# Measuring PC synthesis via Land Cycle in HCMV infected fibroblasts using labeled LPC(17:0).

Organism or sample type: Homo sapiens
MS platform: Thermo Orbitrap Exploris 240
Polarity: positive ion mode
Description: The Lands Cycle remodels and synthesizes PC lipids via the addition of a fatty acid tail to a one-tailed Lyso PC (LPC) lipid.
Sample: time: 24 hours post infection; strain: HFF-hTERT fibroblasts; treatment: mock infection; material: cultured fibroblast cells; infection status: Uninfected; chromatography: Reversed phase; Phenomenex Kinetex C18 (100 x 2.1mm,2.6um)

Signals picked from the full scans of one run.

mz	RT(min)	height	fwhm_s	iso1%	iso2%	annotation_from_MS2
778.5379	7.35	6.1e6	5	57	-	C44H77NO8P+
752.5209	7.35	3.4e6	5	50	-	C40H76NNaO8P+
794.6258	7.35	2.4e6	6	-	-
792.5576	7.35	2.0e6	7	46	-
614.5353	7.35	1.1e6	6	-	-
692.5228	7.35	1.0e6	4	-	-
716.5588	7.36	4.2e6	11	57	-
600.5195	7.36	1.5e6	5	41	-
642.5666	7.37	1.1e7	6	44	10
369.2999	7.37	4.7e6	5	27	-	C22H41O4+
628.5511	7.37	2.1e6	6	44	-
772.5848	7.38	2.0e8	8	51	14
734.5694	7.38	1.6e8	7	48	12
558.4727	7.38	2.1e7	6	37	7
748.5282	7.38	1.7e7	4	48	15
825.6162	7.38	1.2e7	7	-	-
397.3313	7.38	1.0e7	5	25	3	C24H45O4+
794.5671	7.38	6.3e6	8	55	-
820.5849	7.38	3.8e6	7	62	-
563.4281	7.38	2.5e6	6	36	-
770.5097	7.38	2.3e6	4	48	-
801.6161	7.39	5.8e7	6	52	14
777.6161	7.39	4.9e7	9	50	13
796.5849	7.39	2.5e7	8	49	-	C45H82NO8P [M+H]+
739.6008	7.39	1.7e7	7	46	11
754.5382	7.39	1.6e7	5	53	-
696.6499	7.39	4.9e6	5	53	16
834.6005	7.39	4.5e6	10	51	-
823.6017	7.39	2.7e6	10	55	-
776.5195	7.39	2.3e6	4	44	-
795.6296	7.39	1.6e6	6	-	-
736.5283	7.39	1.1e6	5	61	-
718.5743	7.40	9.7e6	8	49	13
757.6214	7.40	1.2e6	7	49	-
560.5009	7.42	2.7e6	3	33	-
564.5158	7.42	1.1e6	4	-	-
724.5276	7.43	2.9e7	5	47	12	C41H75NO7P+
520.5086	7.43	2.6e7	4	36	7	C34H66NO2+
538.5192	7.43	1.3e7	4	34	9	Cer 34:1;O2, C34H67NO3 [M+H]+
746.5113	7.43	3.3e6	4	38	-	C41H74NNaO7P+
639.6398	7.43	2.2e6	4	52	-
700.5271	7.43	1.6e6	6	-	-
502.4979	7.43	1.4e6	4	46	-
733.6216	7.44	9.4e6	7	44	-	C41H85N2O6P [M+H]+
721.6454	7.44	1.8e6	7	59	-
1484.1002	7.44	1.7e6	4	106	-
767.5782	7.44	1.7e6	5	-	-
706.5739	7.44	1.7e6	8	-	-
742.5740	7.44	1.5e6	10	53	-
1557.1668	7.44	1.0e6	4	-	-
1561.1948	7.44	9.8e5	5	112	-
1514.1221	7.44	9.8e5	4	-	-
789.6161	7.45	3.5e7	7	56	-
1494.1478	7.45	1.5e6	5	88	-
1490.1247	7.45	1.4e6	4	71	-
1544.1594	7.45	1.3e6	7	81	-
704.5583	7.45	1.2e6	8	66	-
1320.0786	7.45	1.2e6	3	82	-
760.5848	7.46	8.5e8	8	47	13
723.5696	7.46	1.1e7	5	48	-
1520.1625	7.46	9.9e6	5	90	49
744.5894	7.46	5.0e6	10	-	-
742.5387	7.46	4.3e6	5	44	-	C41H77NO8P+
1483.1475	7.46	3.5e6	5	-	-
763.6266	7.46	2.5e6	5	-	-
1532.1633	7.46	1.9e6	5	105	60
1436.0702	7.46	1.8e6	4	93	59
1506.1428	7.46	1.7e6	6	83	-
1537.1954	7.46	1.6e6	4	91	-
1549.1933	7.46	1.5e6	7	115	-
718.5381	7.47	5.8e7	5	46	13	C39H77NO8P+
1525.1934	7.47	8.0e6	5	95	56
1478.1150	7.47	5.1e6	4	87	44
740.5207	7.47	4.2e6	6	44	-
1530.2267	7.47	1.7e6	5	90	-
1500.0965	7.47	1.5e6	7	103	-
783.6369	7.47	1.0e6	5	-	-
774.5437	7.48	7.8e6	5	50	-	C45H77NO7P+
780.5528	7.48	4.2e6	5	-	-	C44H79NO8P+
577.5189	7.48	3.1e6	4	29	-	C37H69O4+
765.6159	7.49	4.0e8	8	47	13
764.6105	7.49	1.5e7	8	-	-
663.4537	7.49	9.1e6	5	43	14
827.6316	7.49	5.1e6	8	63	-
822.6009	7.49	3.4e6	9	-	-
764.5734	7.49	2.1e6	5	-	-
816.5746	7.49	1.3e6	8	-	-
782.5667	7.50	1.7e7	10	60	-	C42H82NNaO8P+
768.5896	7.50	4.3e6	8	47	-
792.5901	7.50	3.1e6	9	-	-
712.5280	7.50	2.7e6	4	45	-	C40H75NO7P+
745.5932	7.50	2.4e6	10	-	-
680.4800	7.50	1.9e6	4	56	-
785.0846	7.50	1.7e6	4	-	-
1535.1173	7.50	1.3e6	5	-	-
707.5781	7.50	1.0e6	9	-	-
746.6240	7.51	1.6e6	6	-	-
798.5400	7.51	1.1e6	6	49	-
750.5431	7.52	2.0e7	6	47	14	C43H77NO7P+
688.5272	7.52	4.2e6	5	42	-	C38H74NO7P [M+H]+
